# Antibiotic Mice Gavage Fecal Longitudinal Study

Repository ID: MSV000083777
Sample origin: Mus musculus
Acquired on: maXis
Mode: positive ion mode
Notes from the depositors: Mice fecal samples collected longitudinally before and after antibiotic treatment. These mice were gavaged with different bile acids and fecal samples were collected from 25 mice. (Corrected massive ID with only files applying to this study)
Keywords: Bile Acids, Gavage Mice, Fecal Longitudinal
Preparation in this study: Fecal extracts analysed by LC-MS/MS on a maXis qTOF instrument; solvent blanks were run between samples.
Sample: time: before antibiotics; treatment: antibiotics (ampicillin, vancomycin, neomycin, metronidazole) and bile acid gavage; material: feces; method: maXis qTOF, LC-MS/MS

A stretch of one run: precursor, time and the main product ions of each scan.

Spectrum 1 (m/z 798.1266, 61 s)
Strong (above 25% of base peak) | 160.076
Medium (5-25%) | 161.080, 177.104, 622.019
Weak (below 5%) | 130.084, 162.080, 178.110, 370.031, 623.038

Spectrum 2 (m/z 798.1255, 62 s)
Strong (above 25% of base peak) | 160.076
Medium (5-25%) | 177.100, 622.022
Weak (below 5%) | 134.062, 161.067, 161.082, 182.087, 336.014, 500.544, 623.000, 627.531

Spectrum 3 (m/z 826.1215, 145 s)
Strong (above 25% of base peak) | 188.067, 622.031
Medium (5-25%) | 189.074, 204.087, 205.095, 209.090, 235.088, 270.085, 283.023, 431.230, 447.069, 623.033
Weak (below 5%) | 575.170

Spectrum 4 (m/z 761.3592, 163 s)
Strong (above 25% of base peak) | 206.099, 478.249, 479.263, 526.250
Medium (5-25%) | 168.062, 191.069, 203.098, 221.114, 235.093, 240.083, 248.116, 258.145, 317.128, 341.180, 359.191, 442.232, 460.238, 476.214, 480.253, 494.224, 508.240, 527.252

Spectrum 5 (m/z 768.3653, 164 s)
Strong (above 25% of base peak) | 478.251, 494.217, 526.249, 527.250
Medium (5-25%) | 181.046, 181.085, 189.095, 206.096, 218.106, 235.094, 278.125, 308.145, 317.128, 341.187, 442.235, 460.223, 460.258, 476.224, 478.189, 479.259, 508.250, 509.242

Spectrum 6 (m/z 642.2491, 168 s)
Strong (above 25% of base peak) | 230.042
Medium (5-25%) | 156.076, 162.056, 208.061, 231.044, 282.027, 440.251, 471.076
Weak (below 5%) | 132.081, 161.994, 163.058, 209.066, 213.117, 227.093, 253.131, 272.072, 290.120, 327.096, 398.166, 417.236, 433.236, 437.209

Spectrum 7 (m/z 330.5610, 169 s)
Strong (above 25% of base peak) | 162.054, 282.027
Medium (5-25%) | 123.056, 130.084, 163.058, 164.069, 173.092, 202.017, 208.061, 236.019, 238.038, 254.033, 256.048, 264.015, 300.036
Weak (below 5%) | 136.076, 188.152, 200.005, 220.029, 268.186, 269.192, 285.146

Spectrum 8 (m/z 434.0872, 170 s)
Strong (above 25% of base peak) | 162.055, 208.061, 230.042
Medium (5-25%) | 190.049, 282.029
Weak (below 5%) | 163.059, 209.065, 246.012, 264.016

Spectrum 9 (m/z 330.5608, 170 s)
Strong (above 25% of base peak) | 162.055, 282.029
Medium (5-25%) | 130.085, 144.045, 163.059, 202.018, 208.059, 220.023, 224.022, 238.039, 246.009, 254.034, 256.052, 264.015, 268.187, 283.028, 300.039
Weak (below 5%) | 84.080, 184.138, 190.052, 247.007, 267.203

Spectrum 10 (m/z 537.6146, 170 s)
Strong (above 25% of base peak) | 162.054, 190.050, 208.060, 453.059
Medium (5-25%) | 209.066, 282.031, 454.064, 471.072
Weak (below 5%) | 163.061, 191.047, 246.008, 281.992, 282.144, 283.037, 294.215, 329.152, 423.218, 440.257, 454.017, 455.059, 457.051, 472.076

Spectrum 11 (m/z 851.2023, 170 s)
Strong (above 25% of base peak) | 208.060, 230.042
Medium (5-25%) | 231.044, 453.061
Weak (below 5%) | 162.054, 190.050, 209.065, 437.085, 437.230, 438.089, 439.078, 454.058

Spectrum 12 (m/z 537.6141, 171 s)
Strong (above 25% of base peak) | 162.055, 190.049, 208.060, 453.060
Medium (5-25%) | 209.064, 282.029, 300.035, 440.256, 454.065, 471.068
Weak (below 5%) | 191.050, 233.147, 294.221, 308.107, 329.153, 332.121, 403.230, 413.203, 455.067, 456.063, 472.082, 494.086

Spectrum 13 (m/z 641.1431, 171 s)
Strong (above 25% of base peak) | 208.060, 230.040, 453.061
Medium (5-25%) | 162.053, 190.049, 209.065, 454.066, 471.066
Weak (below 5%) | 163.055, 210.065, 437.088, 472.076

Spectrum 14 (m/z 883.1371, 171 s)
Strong (above 25% of base peak) | 468.027, 469.030, 470.034
Medium (5-25%) | 208.061, 396.035, 424.034, 425.035, 467.037, 471.037
Weak (below 5%) | 190.052, 230.040, 376.009, 378.027, 392.010, 394.022, 397.043, 398.055, 423.026, 442.050, 486.039

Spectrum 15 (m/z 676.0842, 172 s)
Strong (above 25% of base peak) | 162.053, 208.059, 378.030, 396.039, 397.046, 398.050, 469.032
Medium (5-25%) | 190.050, 364.014, 399.072, 411.037, 422.026, 423.028, 424.038, 425.045, 427.052, 451.025, 467.040, 468.026, 468.977, 470.027, 471.048

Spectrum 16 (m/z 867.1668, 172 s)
Strong (above 25% of base peak) | 208.060, 453.062, 454.063, 471.070
Medium (5-25%) | 162.052, 190.049, 245.184, 452.999, 471.027, 472.062
Weak (below 5%) | 209.066, 211.110, 227.075, 229.115, 282.023, 335.134, 361.213, 423.190, 453.962, 455.069, 472.023, 510.246

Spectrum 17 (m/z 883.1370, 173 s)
Strong (above 25% of base peak) | 469.032
Medium (5-25%) | 208.057, 378.025, 396.037, 424.036, 425.037, 468.023, 470.032, 471.035
Weak (below 5%) | 162.053, 190.046, 224.055, 230.048, 364.172, 394.018, 397.037, 425.008, 467.968, 468.076, 468.964, 486.024, 531.344

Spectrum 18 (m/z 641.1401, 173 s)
Strong (above 25% of base peak) | 208.060, 230.039, 453.058
Medium (5-25%) | 162.054, 190.050, 191.051, 209.064, 454.058, 471.071
Weak (below 5%) | 208.026, 213.115, 225.070, 227.132, 290.140, 416.098, 433.130, 437.086, 440.259, 455.063, 472.060, 474.266

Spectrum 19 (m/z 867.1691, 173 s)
Strong (above 25% of base peak) | 208.060, 453.060, 471.070
Medium (5-25%) | 230.026, 453.003, 454.063, 472.076
Weak (below 5%) | 170.081, 212.117, 239.173, 245.170, 314.109, 346.211, 366.659, 419.708, 425.104, 426.175, 431.074, 455.077, 457.046, 488.314, 723.815

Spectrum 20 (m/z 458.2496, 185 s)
Strong (above 25% of base peak) | 187.143, 215.137
Medium (5-25%) | 86.094, 116.069, 136.074, 140.070, 147.073, 147.113, 154.080, 175.118, 188.147, 216.141, 243.142, 244.091, 245.125, 260.158, 272.169, 327.131, 359.201, 373.167, 438.233, 458.250

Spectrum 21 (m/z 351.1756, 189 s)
Strong (above 25% of base peak) | 162.055
Medium (5-25%) | 84.081, 115.057, 130.105, 136.078, 140.076, 144.042, 146.059, 147.088, 151.085, 155.118, 163.059, 176.070, 183.073, 187.109, 194.107, 202.091, 209.124, 223.141, 238.034, 248.130, 266.032

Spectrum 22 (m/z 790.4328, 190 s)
Strong (above 25% of base peak) | 214.047, 215.052
Medium (5-25%) | 405.106, 406.108, 640.373, 768.431
Weak (below 5%) | 146.059, 147.109, 168.064, 175.113, 192.070, 206.085, 214.004, 218.108, 347.133, 389.113, 413.221, 427.164, 439.186, 489.732, 508.201, 641.391

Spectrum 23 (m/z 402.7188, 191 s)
Strong (above 25% of base peak) | 214.047
Medium (5-25%) | 104.052, 146.060, 147.112, 192.065, 215.052, 243.135, 244.093, 266.033, 317.218
Weak (below 5%) | 84.080, 116.071, 174.055, 175.120, 185.127, 201.069, 201.125, 215.137, 245.092, 246.181, 357.181, 400.192

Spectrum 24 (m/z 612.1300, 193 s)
Strong (above 25% of base peak) | 266.033, 421.071
Medium (5-25%) | 136.075, 146.060, 156.082, 173.126, 174.054, 192.064, 193.103, 204.069, 214.044, 223.151, 229.153, 230.014, 248.018, 249.011, 267.037, 284.039, 402.152, 422.073, 439.081, 440.085

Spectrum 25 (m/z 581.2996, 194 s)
Strong (above 25% of base peak) | 185.055, 202.081, 273.120
Medium (5-25%) | 157.059, 203.088, 214.046, 230.114, 245.116, 245.134, 259.157, 268.135, 274.135, 349.121, 350.123, 351.129, 389.138, 391.133, 391.212, 420.188, 457.272, 458.272, 540.323

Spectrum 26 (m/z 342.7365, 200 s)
Strong (above 25% of base peak) | 86.095, 130.084, 147.114, 199.178, 244.164
Medium (5-25%) | 110.070, 116.067, 129.102, 148.113, 167.074, 185.164, 187.147, 193.110, 197.092, 200.184, 207.119, 219.140, 227.149, 227.173, 245.169, 279.122, 307.163

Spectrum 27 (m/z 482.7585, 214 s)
Strong (above 25% of base peak) | 175.118, 187.143, 215.137
Medium (5-25%) | 86.092, 136.072, 140.070, 147.121, 156.075, 169.131, 185.094, 188.152, 213.085, 223.103, 239.173, 279.169, 317.166, 349.160, 383.170, 400.267, 425.214, 426.218, 480.282

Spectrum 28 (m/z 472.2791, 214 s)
Strong (above 25% of base peak) | 137.060, 206.116, 236.129
Medium (5-25%) | 104.052, 116.069, 119.049, 136.067, 162.055, 167.082, 179.068, 205.136, 207.123, 208.116, 216.097, 217.107, 235.145, 237.140, 241.078, 306.217, 324.230, 382.121, 472.280

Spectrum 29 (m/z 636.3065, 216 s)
Strong (above 25% of base peak) | 185.126, 236.112, 263.138, 349.197, 377.191, 524.259
Medium (5-25%) | 116.070, 157.127, 186.130, 213.118, 215.138, 284.193, 331.102, 331.195, 341.173, 359.176, 378.195, 406.168, 440.213, 506.248, 529.206, 633.290

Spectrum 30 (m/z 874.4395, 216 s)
Strong (above 25% of base peak) | 214.116, 263.140, 300.132, 313.184, 399.206, 501.277, 595.282, 612.310, 613.311, 874.441
Medium (5-25%) | 186.120, 264.138, 271.141, 314.182, 373.182, 382.183, 427.229, 484.243, 513.239, 562.261, 594.298, 661.326

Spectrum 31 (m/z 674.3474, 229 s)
Strong (above 25% of base peak) | 229.152
Medium (5-25%) | 158.089, 169.062, 180.105, 186.084, 216.139, 230.155, 267.167, 301.217, 303.170, 306.187, 375.167, 385.132, 386.191, 387.251, 443.214, 468.255, 563.257, 609.319, 652.310, 672.332, 674.347

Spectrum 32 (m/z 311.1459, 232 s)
Strong (above 25% of base peak) | 219.078, 247.075
Medium (5-25%) | 91.051, 105.068, 107.047, 117.073, 119.045, 121.027, 145.067, 145.102, 189.065, 190.087, 191.080, 194.076, 202.076, 218.066, 221.091, 223.071, 229.067, 231.083, 248.076, 265.082

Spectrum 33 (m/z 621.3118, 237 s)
Strong (above 25% of base peak) | 218.101, 245.111, 263.139, 331.184, 359.179, 477.988, 540.004, 558.018
Medium (5-25%) | 116.072, 120.078, 219.106, 289.946, 313.171, 331.955, 332.188, 393.967, 413.976, 415.973, 455.982, 457.983, 475.994, 541.009

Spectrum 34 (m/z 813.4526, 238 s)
Strong (above 25% of base peak) | 242.110, 313.147, 575.328, 592.310
Medium (5-25%) | 243.113, 274.184, 285.154, 314.147, 426.232, 467.220, 489.252, 493.233, 511.262, 559.204, 575.189, 576.323, 610.312, 703.385, 704.399, 723.405, 804.423, 811.341

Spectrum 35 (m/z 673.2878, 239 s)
Strong (above 25% of base peak) | 343.162, 344.172, 673.288
Medium (5-25%) | 345.174, 469.254, 470.257, 548.205, 549.208
Weak (below 5%) | 346.176, 468.245, 550.206

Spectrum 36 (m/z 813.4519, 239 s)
Strong (above 25% of base peak) | 242.112, 243.105, 313.149, 575.329, 576.331, 592.303, 723.407
Medium (5-25%) | 175.121, 212.103, 314.148, 341.154, 426.229, 489.268, 568.289, 589.298, 593.324, 610.319, 657.383, 704.386, 724.417, 804.435, 810.389

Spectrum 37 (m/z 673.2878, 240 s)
Strong (above 25% of base peak) | 343.164, 344.171, 673.289
Medium (5-25%) | 345.173, 469.256, 548.203, 549.205
Weak (below 5%) | 125.070, 156.077, 256.147, 267.170, 284.134, 344.105, 468.244, 470.261, 550.210

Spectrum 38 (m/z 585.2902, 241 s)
Strong (above 25% of base peak) | 166.049
Medium (5-25%) | 108.044, 120.081, 122.059, 126.053, 138.054, 148.040, 152.104, 167.049, 180.101, 181.101, 249.125, 251.135, 263.142, 295.167, 323.153, 541.264, 585.291
Weak (below 5%) | 116.069, 172.108, 273.151, 307.140

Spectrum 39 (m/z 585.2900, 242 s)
Strong (above 25% of base peak) | 138.056, 166.051
Medium (5-25%) | 120.081, 122.059, 137.062, 143.115, 167.052, 183.116, 191.069, 202.065, 213.090, 229.120, 235.143, 249.067, 251.139, 263.129, 279.124, 284.134, 295.163, 541.268, 558.023, 583.387

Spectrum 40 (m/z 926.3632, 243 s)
Strong (above 25% of base peak) | 462.265, 463.268, 480.276, 498.287
Medium (5-25%) | 337.250, 464.267, 478.260, 479.263, 481.277, 496.272, 499.292, 500.292, 514.283
Weak (below 5%) | 295.094, 338.258, 460.247, 465.272, 482.277, 497.274, 516.295, 596.249, 597.254

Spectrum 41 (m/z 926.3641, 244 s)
Strong (above 25% of base peak) | 462.266, 463.271, 480.275, 498.286
Medium (5-25%) | 337.249, 464.264, 481.277, 499.288
Weak (below 5%) | 295.097, 319.239, 338.255, 460.245, 465.266, 478.263, 482.278, 500.290, 514.278, 516.299, 596.259

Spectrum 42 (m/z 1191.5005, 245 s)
Strong (above 25% of base peak) | 462.268, 480.275, 498.287
Medium (5-25%) | 463.269, 481.277, 499.292, 500.307, 516.303, 517.303, 1013.577, 1014.584, 1015.570, 1031.581, 1032.581, 1033.579, 1093.523, 1094.508, 1109.528, 1111.541, 1112.538, 1113.537, 1191.496

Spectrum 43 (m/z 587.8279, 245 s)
Strong (above 25% of base peak) | 166.045, 187.144
Medium (5-25%) | 120.079, 188.094, 188.148, 215.136, 263.133, 281.145, 294.134, 295.095, 329.173, 344.116, 353.096, 373.274, 443.227, 462.257, 464.265, 476.183, 558.022, 585.284, 586.022, 586.317

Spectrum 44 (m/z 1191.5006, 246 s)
Strong (above 25% of base peak) | 462.264, 480.276, 498.287, 499.290, 516.299
Medium (5-25%) | 337.252, 463.268, 464.280, 481.280, 500.289, 517.308, 596.261, 1013.584, 1014.578, 1015.577, 1031.592, 1032.586, 1093.541, 1095.544, 1111.535, 1112.557, 1113.529

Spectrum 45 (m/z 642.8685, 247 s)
Strong (above 25% of base peak) | 136.076, 184.108, 187.141, 195.076, 212.101, 295.141, 296.130, 313.150, 408.222, 409.212
Medium (5-25%) | 199.111, 251.110, 272.170, 285.156, 314.152, 381.208, 386.255, 426.229, 486.295, 572.290, 585.848, 589.290

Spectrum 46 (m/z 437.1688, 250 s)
Strong (above 25% of base peak) | 378.096
Medium (5-25%) | 125.038, 131.117, 137.060, 152.056, 183.093, 190.065, 211.146, 213.121, 213.165, 239.139, 291.063, 316.060, 318.057, 347.080, 348.090, 349.065, 367.070, 379.100, 380.098, 420.150, 437.171

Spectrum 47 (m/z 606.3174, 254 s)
Strong (above 25% of base peak) | 206.114, 277.191, 440.257, 458.263
Medium (5-25%) | 116.069, 182.083, 192.075, 207.118, 220.132, 235.105, 236.134, 278.191, 293.180, 297.147, 313.188, 315.181, 337.246, 441.247, 442.250, 459.269, 520.271, 606.312

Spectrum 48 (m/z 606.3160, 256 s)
Strong (above 25% of base peak) | 206.116, 277.190
Medium (5-25%) | 116.074, 120.082, 159.088, 220.125, 222.107, 236.126, 263.138, 285.070, 295.161, 313.170, 315.202, 424.258, 440.258, 441.242, 442.234, 442.265, 443.274, 458.263, 459.271, 462.272

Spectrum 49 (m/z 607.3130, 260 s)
Strong (above 25% of base peak) | 206.115, 222.108, 277.189, 278.194, 359.158, 424.257, 425.256, 442.264
Medium (5-25%) | 159.115, 204.085, 263.132, 293.182, 315.197, 358.145, 360.158, 440.259, 441.232, 443.264, 458.262, 466.235, 485.243, 607.317

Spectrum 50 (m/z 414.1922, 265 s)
Strong (above 25% of base peak) | 151.075
Medium (5-25%) | 95.084, 107.052, 108.010, 118.069, 123.079, 126.021, 135.078, 139.111, 145.093, 152.076, 153.083, 158.065, 159.094, 177.055, 177.091, 180.097, 191.104, 203.103, 213.122, 240.156, 271.169

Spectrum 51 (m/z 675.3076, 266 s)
Strong (above 25% of base peak) | 180.101, 383.125
Medium (5-25%) | 173.126, 181.103, 303.165, 305.186, 384.128, 385.128, 470.260
Weak (below 5%) | 102.052, 166.083, 183.150, 202.080, 218.134, 252.117, 264.174, 302.160, 303.135, 386.136, 471.289, 499.232, 534.238

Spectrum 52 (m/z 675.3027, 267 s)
Strong (above 25% of base peak) | 180.101, 383.125
Medium (5-25%) | 173.125, 181.104, 384.127, 385.118, 470.256
Weak (below 5%) | 110.065, 131.083, 175.114, 202.078, 217.083, 219.102, 306.188, 316.107, 345.183, 346.186, 352.208, 415.237, 429.171, 536.225, 539.241

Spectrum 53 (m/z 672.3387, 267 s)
Strong (above 25% of base peak) | 173.127, 180.100, 383.125
Medium (5-25%) | 156.077, 171.104, 181.102, 201.124, 202.081, 202.126, 213.120, 237.123, 246.140, 264.134, 305.183, 384.123, 384.184, 413.184, 470.271, 586.209, 670.305, 670.372
Weak (below 5%) | 303.165

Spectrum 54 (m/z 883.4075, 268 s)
Strong (above 25% of base peak) | 323.087, 439.185, 617.245, 618.248
Medium (5-25%) | 250.139, 267.166, 315.131, 324.091, 440.184, 493.189, 589.248, 590.253, 619.251, 883.404
Weak (below 5%) | 201.052, 263.137, 268.167, 316.127, 347.161, 411.186, 422.155, 423.158

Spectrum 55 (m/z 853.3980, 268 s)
Strong (above 25% of base peak) | 323.088, 371.252, 439.182, 587.236, 617.245, 618.249
Medium (5-25%) | 116.070, 211.147, 220.133, 237.160, 267.171, 324.092, 353.250, 372.258, 389.268, 390.273, 440.181, 523.310, 559.238, 588.244, 589.252, 853.403

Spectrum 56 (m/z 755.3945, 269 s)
Strong (above 25% of base peak) | 353.244, 354.246, 371.254, 372.256, 389.267
Medium (5-25%) | 120.080, 156.074, 180.100, 211.147, 219.068, 229.152, 253.084, 317.227, 335.236, 336.227, 341.243, 343.257, 353.194, 373.268, 378.149, 390.272, 437.217

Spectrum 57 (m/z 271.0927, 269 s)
Strong (above 25% of base peak) | 211.075
Medium (5-25%) | 84.080, 84.962, 105.032, 107.049, 127.011, 133.103, 153.064, 155.088, 169.062, 171.080, 182.080, 183.075, 198.078, 212.076
Weak (below 5%) | 95.077, 129.066, 189.093, 204.029

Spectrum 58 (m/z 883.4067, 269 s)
Strong (above 25% of base peak) | 323.089, 439.181, 617.245, 618.249
Medium (5-25%) | 250.142, 267.170, 315.127, 324.095, 422.158, 440.186, 493.186, 589.250, 590.257, 615.234, 619.253, 883.414
Weak (below 5%) | 298.105, 316.134, 421.169, 423.160, 437.163, 494.201

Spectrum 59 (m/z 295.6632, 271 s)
Strong (above 25% of base peak) | 107.049, 206.118
Medium (5-25%) | 91.051, 96.088, 107.083, 109.099, 121.059, 121.099, 135.118, 137.100, 149.057, 179.084, 203.107, 207.118, 211.153, 231.226, 268.137, 285.155
Weak (below 5%) | 152.123, 156.092, 161.137, 175.146

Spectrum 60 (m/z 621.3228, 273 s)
Strong (above 25% of base peak) | 373.172, 477.988, 540.003, 558.009
Medium (5-25%) | 250.104, 279.133, 303.166, 351.955, 353.954, 393.965, 413.974, 415.970, 455.986, 457.981, 464.219, 465.207, 466.232, 467.236, 475.989, 498.260, 541.001, 591.321

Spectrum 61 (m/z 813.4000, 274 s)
Strong (above 25% of base peak) | 220.129, 237.156, 813.406
Medium (5-25%) | 221.135, 238.158, 263.135, 267.169, 412.183, 429.189, 577.245, 578.251, 647.346, 648.316, 649.325, 665.348, 673.355
Weak (below 5%) | 293.208, 343.163, 462.292, 579.261, 591.302, 593.335

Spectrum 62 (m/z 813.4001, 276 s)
Strong (above 25% of base peak) | 220.131, 237.157
Medium (5-25%) | 238.159, 429.196, 577.250, 647.339, 648.326, 665.352, 813.403
Weak (below 5%) | 136.074, 221.134, 339.083, 341.097, 412.175, 430.205, 455.213, 526.289, 549.264, 575.235, 578.256, 649.331, 673.354

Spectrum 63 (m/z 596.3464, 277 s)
Strong (above 25% of base peak) | 343.161, 344.168, 345.173, 470.260
Medium (5-25%) | 346.177, 468.242, 469.250, 471.264, 593.325, 594.329, 596.347
Weak (below 5%) | 166.083, 347.180, 472.267
